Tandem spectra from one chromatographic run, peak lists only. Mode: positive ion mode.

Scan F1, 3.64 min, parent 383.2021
80.022 : 10
95.084 : 8
119.050 : 13
123.042 : 30
123.076 : 8
155.103 : 10
165.090 : 9
166.091 : 12
167.063 : 13
175.095 : 11
225.107 : 8
247.135 : 11
277.126 : 8
291.116 : 8
291.193 : 8
295.139 : 8
343.158 : 13
349.196 : 17
365.196 : 22
367.206 : 16
381.190 : 39
383.204 : 100

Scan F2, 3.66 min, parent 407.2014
109.102 : 5
132.084 : 5
163.111 : 5
181.092 : 5
189.113 : 5
195.098 : 8
209.117 : 6
212.146 : 7
215.127 : 16
251.124 : 50
252.134 : 6
259.164 : 5
265.143 : 6
293.138 : 16
305.227 : 7
335.167 : 5
357.170 : 5
363.172 : 6
391.226 : 10
405.201 : 8
405.270 : 5
407.204 : 100

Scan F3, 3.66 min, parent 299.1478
99.047 : 42
100.087 : 29
107.047 : 61
131.046 : 28
133.063 : 95
134.068 : 43
149.064 : 30
154.097 : 37
167.110 : 36
177.097 : 29
177.160 : 28
181.115 : 27
183.048 : 32
191.103 : 70
195.097 : 36
238.132 : 34
239.231 : 34
247.132 : 33
257.250 : 100
279.195 : 50
282.137 : 31
297.151 : 43

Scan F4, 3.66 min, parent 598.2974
95.088 : 7
131.089 : 9
133.088 : 8
167.071 : 10
173.135 : 8
184.072 : 100
187.090 : 8
203.068 : 8
249.106 : 10
251.044 : 12
267.162 : 11
283.117 : 9
295.109 : 11
301.107 : 8
307.148 : 9
356.131 : 11
370.229 : 8
371.146 : 7
421.217 : 8
595.351 : 9
596.294 : 9
598.297 : 38

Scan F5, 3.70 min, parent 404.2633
99.044 : 14
118.051 : 56
123.049 : 14
161.131 : 21
163.075 : 17
169.086 : 15
186.990 : 17
188.132 : 14
194.051 : 15
194.097 : 17
211.127 : 14
218.138 : 15
233.117 : 16
251.127 : 93
252.080 : 18
264.128 : 14
367.245 : 21
385.265 : 29
387.153 : 18
387.185 : 15
402.162 : 15
404.261 : 100

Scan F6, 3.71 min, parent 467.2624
97.064 : 15
123.038 : 17
161.116 : 11
205.097 : 10
217.149 : 16
223.102 : 12
234.149 : 11
245.156 : 12
250.142 : 11
252.125 : 11
259.165 : 10
265.144 : 12
267.150 : 14
283.089 : 11
295.159 : 15
305.168 : 16
327.199 : 16
335.177 : 21
355.205 : 12
450.259 : 11
465.259 : 47
467.265 : 100

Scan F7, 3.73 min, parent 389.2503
98.987 : 75
109.096 : 68
111.077 : 83
151.034 : 99
153.049 : 74
159.127 : 70
175.159 : 66
181.038 : 67
183.135 : 68
203.070 : 98
229.132 : 98
237.116 : 64
248.089 : 65
255.105 : 64
289.183 : 97
293.123 : 100
298.201 : 67
333.173 : 72
369.136 : 69
372.271 : 70
387.168 : 88
387.210 : 85

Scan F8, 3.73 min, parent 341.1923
105.033 : 14
121.093 : 11
123.044 : 12
141.099 : 17
155.072 : 28
163.074 : 33
178.112 : 13
181.049 : 100
183.136 : 11
193.156 : 10
195.140 : 14
199.081 : 12
219.060 : 12
231.100 : 10
263.224 : 12
290.134 : 13
305.175 : 15
323.100 : 10
323.190 : 22
324.184 : 13
339.195 : 14
341.194 : 28

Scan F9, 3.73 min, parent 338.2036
120.835 : 30
130.063 : 31
139.076 : 63
141.087 : 32
165.088 : 46
166.082 : 27
175.147 : 32
181.085 : 27
186.137 : 32
194.095 : 32
203.168 : 26
223.162 : 41
249.063 : 31
260.133 : 31
260.200 : 27
276.067 : 28
293.167 : 27
319.164 : 44
323.182 : 35
331.176 : 50
336.295 : 34
338.199 : 100

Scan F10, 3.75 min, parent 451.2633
139.072 : 6
161.061 : 9
189.113 : 7
207.065 : 7
211.072 : 6
245.138 : 22
251.121 : 8
299.095 : 14
312.092 : 7
315.184 : 6
335.187 : 6
357.177 : 6
363.206 : 8
414.216 : 6
431.212 : 6
433.225 : 6
433.256 : 7
434.324 : 6
435.267 : 8
436.281 : 6
449.247 : 46
451.267 : 100

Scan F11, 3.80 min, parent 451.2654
116.095 : 5
121.039 : 5
127.079 : 6
139.078 : 5
165.090 : 6
229.143 : 5
238.101 : 5
240.122 : 5
265.163 : 4
267.084 : 5
274.183 : 4
291.208 : 6
309.171 : 5
335.187 : 7
345.184 : 5
351.204 : 5
431.204 : 5
433.259 : 6
434.268 : 6
435.260 : 6
449.256 : 31
451.264 : 100

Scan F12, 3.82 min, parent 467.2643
121.038 : 6
123.042 : 5
139.049 : 15
151.037 : 5
157.103 : 6
165.125 : 7
167.070 : 11
187.113 : 7
205.159 : 6
209.120 : 7
227.166 : 5
251.120 : 6
287.134 : 5
292.144 : 6
314.184 : 6
360.140 : 6
367.217 : 11
431.289 : 6
449.267 : 12
465.195 : 5
465.246 : 61
467.270 : 100

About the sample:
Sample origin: Homo sapiens
MS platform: maXis
Preparation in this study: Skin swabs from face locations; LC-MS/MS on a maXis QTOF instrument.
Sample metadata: time: day 1, 8 hours after first use; material: facial skin swab; treatment: Colgate facial cleanser
Data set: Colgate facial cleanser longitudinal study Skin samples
